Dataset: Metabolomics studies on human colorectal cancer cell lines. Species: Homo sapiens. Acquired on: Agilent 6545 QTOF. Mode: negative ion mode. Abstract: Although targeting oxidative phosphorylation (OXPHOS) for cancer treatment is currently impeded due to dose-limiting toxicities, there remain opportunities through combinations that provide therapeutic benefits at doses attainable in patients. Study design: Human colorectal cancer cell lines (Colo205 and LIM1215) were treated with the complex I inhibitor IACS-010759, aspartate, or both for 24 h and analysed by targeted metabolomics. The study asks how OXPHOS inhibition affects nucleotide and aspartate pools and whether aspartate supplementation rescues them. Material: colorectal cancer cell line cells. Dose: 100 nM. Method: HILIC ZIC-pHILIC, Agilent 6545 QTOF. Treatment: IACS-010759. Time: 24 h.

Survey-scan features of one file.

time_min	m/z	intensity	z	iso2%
2.08	342.024	1.5e4	-	-
2.10	435.084	2.9e5	1	4
2.10	418.079	2.8e5	1	3
2.10	234.004	2.2e5	1	2
2.10	435.106	1.7e5	-	-
2.10	234.023	1.2e5	-	-
2.10	329.092	9.3e4	1	-
2.10	416.090	9.2e4	-	-
2.10	373.082	8.9e4	1	-
2.10	190.014	8.7e4	1	-
2.10	434.100	7.7e4	-	-
2.10	326.030	7.5e4	1	-
2.10	616.065	6.0e4	-	-
2.10	389.076	5.7e4	-	-
2.10	799.132	5.7e4	1	16
2.10	433.066	5.7e4	-	-
2.10	146.025	5.6e4	-	-
2.10	190.031	4.5e4	1	-
2.10	817.144	4.4e4	1	15
2.10	391.096	4.0e4	1	-
2.10	634.076	4.0e4	1	-
2.10	326.050	3.8e4	1	-
2.10	708.094	3.8e4	2	-
2.10	717.102	3.1e4	2	-
2.10	433.090	2.9e4	-	-
2.10	389.099	2.9e4	-	-
2.10	146.040	2.5e4	1	-
2.10	138.020	2.4e4	-	-
2.10	347.104	2.3e4	-	-
2.10	608.105	2.2e4	2	-
2.10	372.098	2.1e4	-	-
2.10	233.020	2.1e4	-	-
2.10	599.100	2.0e4	2	-
2.10	652.087	2.0e4	-	-
2.10	516.569	1.9e4	-	-
2.10	407.090	1.9e4	-	-
2.10	726.106	1.8e4	-	-
2.10	344.042	1.8e4	-	-
2.10	451.078	1.8e4	-	-
2.10	164.035	1.7e4	-	-
2.10	599.152	1.7e4	1	-
2.10	1016.132	1.7e4	1	35
2.10	477.731	1.7e4	-	-
2.10	617.165	1.6e4	-	-
2.10	426.082	1.6e4	-	-
2.10	508.562	1.6e4	-	-
2.10	716.604	1.5e4	-	-
2.10	298.035	1.5e4	-	-
2.10	347.125	1.4e4	1	-
2.10	547.080	1.3e4	1	-
2.10	526.074	1.3e4	-	-
2.10	189.030	1.3e4	-	-
2.10	238.052	1.2e4	-	-
2.10	538.092	1.2e4	1	-
2.10	687.122	1.2e4	-	-
2.10	408.081	1.2e4	-	-
2.11	252.015	1.4e5	1	3
2.11	252.034	7.6e4	-	-
2.11	517.068	2.5e4	-	-
2.11	224.021	1.3e4	-	-
2.11	208.025	1.3e4	1	-
2.13	252.998	3.3e4	-	-
2.47	435.105	3.0e4	-	-
2.75	435.106	2.1e4	-	-
2.78	131.013	1.3e4	-	-
3.05	417.096	4.2e4	-	-
3.17	778.513	1.4e4	1	-
3.20	865.501	2.3e4	1	-
3.21	465.303	3.7e4	1	-
3.23	473.281	7.8e4	1	7
3.23	473.305	3.9e4	-	-
3.23	910.550	2.1e4	-	-
3.25	861.548	7.6e4	1	-
3.25	897.586	1.5e4	1	39
3.26	885.548	1.3e5	1	-
3.26	911.561	3.0e4	1	-
3.26	871.576	1.7e4	-	-
3.26	655.419	1.6e4	-	-
3.27	835.533	9.1e4	1	27
3.27	863.563	8.4e4	1	20
3.27	887.561	6.4e4	1	-
3.27	883.532	6.1e4	1	-
3.27	834.526	4.9e4	-	-
3.27	909.547	3.9e4	-	-
3.27	833.516	3.0e4	-	-
3.27	869.559	2.9e4	-	-
3.27	786.528	2.6e4	1	-
3.27	859.532	2.6e4	1	-
3.27	867.544	2.5e4	-	-
3.27	895.574	2.1e4	-	-
3.27	814.557	2.0e4	-	-
3.27	810.527	1.8e4	1	-
3.27	913.576	1.5e4	1	-
3.28	788.544	2.2e5	1	-
3.28	857.517	2.3e4	1	-
3.28	881.518	1.9e4	1	-
3.28	817.574	1.7e4	-	-
3.28	915.594	1.6e4	-	-
3.28	773.533	1.3e4	-	-
3.29	807.498	1.6e4	-	-
